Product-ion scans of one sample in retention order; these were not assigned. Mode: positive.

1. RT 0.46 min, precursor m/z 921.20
strong (>30%): 903.16 643.14 625.08
medium (5-30%): 921.34 891.18 790.20 642.12 641.04
weak (<5%): 904.38 890.02 839.20 739.47 609.15 593.19 571.91 564.86 449.99

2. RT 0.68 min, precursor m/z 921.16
strong (>30%): 903.00 643.06 625.02
medium (5-30%): 921.47 906.34 900.80 891.00 865.89 642.06 568.81 531.20 400.00
weak (<5%): 785.05 752.10 719.90 618.97 605.79 549.13

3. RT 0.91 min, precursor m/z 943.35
strong (>30%): 943.21 664.94
medium (5-30%): 925.66 896.88 885.14 882.32 875.54 874.82 873.63 806.73 805.94 759.21 738.77 679.76 666.03 663.40 646.84 623.13 570.99
weak (<5%): 927.94 916.09 886.29 846.64 828.90 824.19 784.12 754.53 748.59 744.66 737.64 678.76 621.95 620.87 615.96 428.76 404.63

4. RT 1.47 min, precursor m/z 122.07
strong (>30%): 122.07
medium (5-30%): 110.46 101.67
weak (<5%): 109.77

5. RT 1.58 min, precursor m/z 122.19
strong (>30%): 122.05
medium (5-30%): 110.47 101.69
weak (<5%): 109.78

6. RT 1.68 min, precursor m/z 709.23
strong (>30%): 708.89 686.92 686.03 674.90 673.26 670.03 659.58 636.34 634.98 615.31 596.12 594.08 490.97 486.02 476.23 457.23 417.20
medium (5-30%): 675.61 658.53 626.68 594.86 576.48 559.75 533.42 504.59 495.03 448.41

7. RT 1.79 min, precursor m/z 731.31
strong (>30%): 731.26 722.49 702.95 687.51 656.59 560.14 398.64 324.61
medium (5-30%): 725.12 723.35 713.96 708.56 702.13 686.28 675.95 662.53 635.02 628.92 618.69 594.61 590.77 572.88 548.51 540.06 530.01 528.68 458.92 436.60 414.24 387.96 354.93 352.68 329.08 228.84 220.84 214.77

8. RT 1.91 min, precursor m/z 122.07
strong (>30%): 122.06
medium (5-30%): 110.27 104.77 101.66
weak (<5%): 109.19

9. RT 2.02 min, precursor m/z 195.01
strong (>30%): 137.93
medium (5-30%): 194.99 176.81 150.80 138.87 132.80 129.77 88.82

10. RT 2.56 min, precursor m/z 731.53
strong (>30%): 722.72 714.02 370.81 264.86 220.84
medium (5-30%): 731.43 729.43 723.33 700.63 679.83 679.16 674.00 617.79 589.98 574.89 569.86 564.33 547.88 545.86 520.13 502.79 487.22 470.34 443.09 441.13 439.00 371.49 352.98 326.40 308.78 294.13 286.81 280.31 267.00 264.25 251.52

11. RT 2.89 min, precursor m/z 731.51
strong (>30%): 722.60 717.50 669.89 440.93 396.88 306.70 251.36
medium (5-30%): 713.65 694.20 634.87 634.09 629.76 590.92 573.12 546.96 520.09 510.85 507.04 500.92 485.18 481.42 458.03 410.90 386.68 329.10 285.14 281.74 220.79 207.44

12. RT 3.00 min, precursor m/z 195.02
strong (>30%): 137.92
medium (5-30%): 194.97 138.92 132.71
weak (<5%): 176.93 150.75

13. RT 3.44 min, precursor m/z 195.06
strong (>30%): 137.92
medium (5-30%): 194.94 138.90 132.80 88.76
weak (<5%): 179.62 150.10 136.85

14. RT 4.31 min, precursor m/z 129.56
strong (>30%): 112.39 88.64 73.54

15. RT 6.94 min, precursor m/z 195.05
strong (>30%): 137.92
medium (5-30%): 194.97 176.89 139.05 132.82 88.78

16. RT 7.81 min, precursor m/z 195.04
strong (>30%): 137.91
medium (5-30%): 194.81 132.85 106.67 88.70
weak (<5%): 176.81 150.80

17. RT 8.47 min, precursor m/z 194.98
strong (>30%): 137.90
medium (5-30%): 194.96 176.75 138.84 132.78 88.72
weak (<5%): 150.84

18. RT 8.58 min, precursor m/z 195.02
strong (>30%): 137.88
medium (5-30%): 194.96 176.81 150.71 138.96 132.71 88.72
weak (<5%): 116.81

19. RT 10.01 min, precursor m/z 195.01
strong (>30%): 137.90
medium (5-30%): 194.94 140.31 138.84 132.76 88.68
weak (<5%): 152.93 150.88

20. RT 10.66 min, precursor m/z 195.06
strong (>30%): 137.90
medium (5-30%): 195.02 176.60 139.05 132.73 88.75
weak (<5%): 129.72 106.51

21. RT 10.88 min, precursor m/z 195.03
strong (>30%): 137.91
medium (5-30%): 194.91 132.79 88.82
weak (<5%): 176.74

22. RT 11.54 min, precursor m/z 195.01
strong (>30%): 137.89
medium (5-30%): 194.87 176.84 138.96 132.71
weak (<5%): 150.55 88.86

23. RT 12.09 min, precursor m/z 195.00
strong (>30%): 137.92
medium (5-30%): 194.89 176.89 150.95 139.07 132.67 88.77
weak (<5%): 178.07 151.96 137.25 134.77

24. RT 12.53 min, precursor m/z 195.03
strong (>30%): 137.91
medium (5-30%): 194.92 138.83 132.66 88.81
weak (<5%): 176.89

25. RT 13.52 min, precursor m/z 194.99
strong (>30%): 137.93
medium (5-30%): 194.89 132.83 88.83
weak (<5%): 176.64 150.80

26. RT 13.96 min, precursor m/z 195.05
strong (>30%): 137.92
medium (5-30%): 194.90 176.88 150.80 138.80 132.81 88.77
weak (<5%): 129.58 109.62

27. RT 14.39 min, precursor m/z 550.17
strong (>30%): 550.17 159.99
medium (5-30%): 422.07 338.91 309.13 308.04
weak (<5%): 500.69 490.83 403.91 373.29 363.56 290.11 225.81 212.02

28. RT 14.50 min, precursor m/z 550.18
strong (>30%): 550.12
medium (5-30%): 422.76 421.95 403.91 307.95 211.84 159.85
weak (<5%): 490.89 347.84

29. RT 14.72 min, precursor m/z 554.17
strong (>30%): 536.05 382.98 355.02
medium (5-30%): 554.09 537.05 524.14 400.15 383.99 356.06 338.98 315.49
weak (<5%): 401.14 274.94

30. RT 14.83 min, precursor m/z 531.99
strong (>30%): 334.92
medium (5-30%): 514.07 360.77 316.90 181.70
weak (<5%): 197.89 154.05

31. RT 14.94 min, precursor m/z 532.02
strong (>30%): 334.91
medium (5-30%): 514.13 360.80 316.85 181.77 153.96
weak (<5%): 197.85

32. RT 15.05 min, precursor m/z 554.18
strong (>30%): 536.04 382.98 355.05
medium (5-30%): 554.15 537.10 524.17 401.07 400.12 384.01 338.97
weak (<5%): 525.23 356.07 315.54

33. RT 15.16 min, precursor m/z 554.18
strong (>30%): 536.03 383.00 354.98
medium (5-30%): 554.17 537.08 524.09 400.98 400.08 383.98 356.06 339.03 315.45

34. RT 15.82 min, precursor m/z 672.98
strong (>30%): 358.76 282.81
medium (5-30%): 376.80 329.01 282.20 206.78
weak (<5%): 596.89 395.52 300.55

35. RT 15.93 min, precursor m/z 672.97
strong (>30%): 358.77 282.80
medium (5-30%): 376.74 329.01 206.75
weak (<5%): 300.60 282.16 252.93

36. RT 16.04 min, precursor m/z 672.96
strong (>30%): 358.80 282.76
medium (5-30%): 597.06 376.62 328.92 252.95 206.70
weak (<5%): 300.78

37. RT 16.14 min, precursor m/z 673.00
strong (>30%): 358.78 282.81
medium (5-30%): 596.86 376.66 358.16 329.05 206.77
weak (<5%): 252.90

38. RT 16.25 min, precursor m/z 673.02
strong (>30%): 358.77 282.80
medium (5-30%): 597.14 376.70 329.03 206.73
weak (<5%): 357.91 253.00

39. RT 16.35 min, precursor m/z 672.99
strong (>30%): 358.79 282.81
medium (5-30%): 376.59 328.98 206.78
weak (<5%): 253.10

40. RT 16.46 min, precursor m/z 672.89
strong (>30%): 358.77 282.81
medium (5-30%): 376.75 358.12 328.94 300.63 206.85
weak (<5%): 673.26

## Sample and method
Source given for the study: six distinct collections of cyanobacteria
Mass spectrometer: LCQ Classic
Preparation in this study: Cyanobacterial extracts fractionated into nine fractions by polarity; LC-MS/MS on an LCQ Classic.
Fraction: E
Study: Molecular networking as a dereplication strategy-Figure 3
